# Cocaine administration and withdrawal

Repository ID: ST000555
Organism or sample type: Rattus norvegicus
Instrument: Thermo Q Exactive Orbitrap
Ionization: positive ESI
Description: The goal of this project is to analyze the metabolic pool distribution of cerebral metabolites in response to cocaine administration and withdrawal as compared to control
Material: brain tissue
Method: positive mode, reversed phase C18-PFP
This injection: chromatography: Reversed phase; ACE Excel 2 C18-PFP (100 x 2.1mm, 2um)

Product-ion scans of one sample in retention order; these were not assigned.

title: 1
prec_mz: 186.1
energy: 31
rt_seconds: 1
productMz: [77.2, 95.1, 104.1, 110.2, 120.1, 123.2, 125.2, 126.2, 138.2, 139.1, 140.1, 141.2, 142.9, 149.2, 151.1, 153.1, 157.2, 158.2, 167.1, 168.3, 169.0, 170.1]
relInt: [5, 8, 10, 24, 11, 26, 3, 2, 3, 9, 5, 2, 16, 6, 15, 2, 10, 4, 59, 36, 100, 92]

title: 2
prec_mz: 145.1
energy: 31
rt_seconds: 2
productMz: [85.1, 86.2, 98.1, 99.2, 102.0, 103.2, 127.0]
relInt: [73, 5, 4, 20, 4, 5, 100]

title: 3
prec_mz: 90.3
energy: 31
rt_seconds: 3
productMz: [61.7, 62.3, 72.1, 73.2, 90.0]
relInt: [35, 51, 100, 10, 4]

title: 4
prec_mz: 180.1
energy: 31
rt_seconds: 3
productMz: [105.2, 123.2, 132.2, 133.1, 134.2, 135.1, 137.1, 138.2, 145.1, 147.1, 150.2, 151.0, 152.2, 161.0, 162.0, 163.1, 165.1]
relInt: [4, 3, 5, 52, 69, 18, 3, 4, 3, 3, 2, 11, 18, 12, 33, 100, 2]

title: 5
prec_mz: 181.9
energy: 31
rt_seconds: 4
productMz: [123.2, 133.2, 134.1, 135.1, 136.2, 140.1, 153.1, 154.1, 161.1, 162.1, 163.1, 164.0, 165.0]
relInt: [2, 51, 100, 44, 7, 2, 3, 8, 3, 3, 15, 24, 3]

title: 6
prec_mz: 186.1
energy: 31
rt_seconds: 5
productMz: [77.1, 95.1, 104.1, 110.1, 111.2, 120.1, 123.2, 125.1, 138.3, 139.2, 140.1, 143.0, 149.1, 150.3, 151.2, 153.0, 157.1, 158.2, 167.1, 168.3, 169.1, 170.0]
relInt: [7, 9, 8, 24, 4, 13, 22, 3, 3, 10, 5, 18, 5, 2, 12, 3, 12, 3, 61, 39, 100, 88]

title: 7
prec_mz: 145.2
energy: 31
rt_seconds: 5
productMz: [85.1, 86.1, 98.1, 99.1, 102.0, 103.2, 127.0]
relInt: [72, 5, 3, 20, 4, 5, 100]

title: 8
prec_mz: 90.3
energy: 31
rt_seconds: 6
productMz: [61.1, 62.2, 72.1, 73.2]
relInt: [14, 77, 100, 9]

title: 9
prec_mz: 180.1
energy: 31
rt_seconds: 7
productMz: [105.2, 121.1, 123.2, 132.2, 133.1, 134.1, 135.1, 136.1, 137.1, 138.2, 139.1, 145.1, 147.0, 151.0, 152.1, 153.2, 161.4, 162.1, 163.1]
relInt: [3, 2, 3, 4, 48, 71, 18, 2, 3, 3, 2, 4, 2, 13, 16, 3, 14, 32, 100]

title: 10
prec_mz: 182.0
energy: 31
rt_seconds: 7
productMz: [105.1, 123.2, 133.2, 134.2, 135.1, 136.1, 138.2, 140.2, 153.1, 154.1, 161.0, 162.0, 163.1, 164.0, 165.1]
relInt: [4, 3, 52, 100, 43, 8, 2, 2, 4, 8, 2, 4, 15, 26, 4]

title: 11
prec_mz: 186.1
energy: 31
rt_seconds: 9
productMz: [77.2, 95.2, 100.1, 104.1, 110.1, 111.1, 120.1, 123.2, 125.1, 138.2, 139.2, 140.2, 143.0, 149.1, 151.1, 153.0, 157.3, 158.1, 167.1, 168.3, 169.0, 170.1]
relInt: [5, 8, 2, 7, 26, 5, 10, 21, 3, 4, 10, 5, 15, 5, 14, 4, 12, 4, 62, 33, 100, 82]

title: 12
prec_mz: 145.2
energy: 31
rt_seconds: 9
productMz: [85.1, 86.2, 98.1, 99.1, 102.1, 103.2, 126.2, 127.1]
relInt: [76, 5, 4, 20, 4, 6, 4, 100]
